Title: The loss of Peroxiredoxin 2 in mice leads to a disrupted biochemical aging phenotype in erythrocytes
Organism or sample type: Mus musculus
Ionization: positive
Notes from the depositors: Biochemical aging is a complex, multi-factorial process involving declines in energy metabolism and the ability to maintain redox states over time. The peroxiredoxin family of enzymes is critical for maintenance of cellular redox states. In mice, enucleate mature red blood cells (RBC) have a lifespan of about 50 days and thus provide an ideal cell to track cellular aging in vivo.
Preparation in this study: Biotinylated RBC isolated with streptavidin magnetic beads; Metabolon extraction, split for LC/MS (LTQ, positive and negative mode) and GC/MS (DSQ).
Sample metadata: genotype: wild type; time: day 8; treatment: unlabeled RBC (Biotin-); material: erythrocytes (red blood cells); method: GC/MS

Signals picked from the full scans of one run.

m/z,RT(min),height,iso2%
73.0,14.73,1.3e7,-
75.0,14.73,7.0e6,-
95.1,14.73,5.8e6,23
55.1,14.73,5.0e6,-
57.1,14.73,4.8e6,7
121.1,14.73,4.6e6,-
145.1,14.73,4.6e6,-
119.1,14.73,4.5e6,-
107.1,14.73,4.4e6,-
69.1,14.73,4.2e6,-
93.1,14.73,3.6e6,-
81.1,14.73,3.5e6,-
105.1,14.73,3.5e6,-
71.1,14.73,3.2e6,-
120.1,14.73,3.2e6,-
109.1,14.73,3.0e6,-
91.1,14.73,2.9e6,-
133.1,14.73,2.9e6,-
328.3,14.73,2.7e6,-
159.2,14.73,2.6e6,-
79.1,14.73,2.6e6,-
67.1,14.73,2.5e6,-
143.1,14.73,2.4e6,-
161.2,14.73,2.2e6,-
160.2,14.73,2.0e6,-
117.0,14.73,2.0e6,-
83.1,14.73,1.9e6,-
128.2,14.73,1.9e6,-
213.2,14.73,1.9e6,-
146.2,14.73,1.5e6,-
118.2,14.73,1.4e6,-
106.1,14.73,1.3e6,-
144.2,14.73,1.2e6,-
217.2,14.73,1.2e6,-
94.1,14.73,1.1e6,-
199.2,14.73,1.1e6,-
203.2,14.73,1.0e6,-
77.1,14.73,1.0e6,-
175.2,14.73,9.6e5,-
127.2,14.73,9.5e5,-
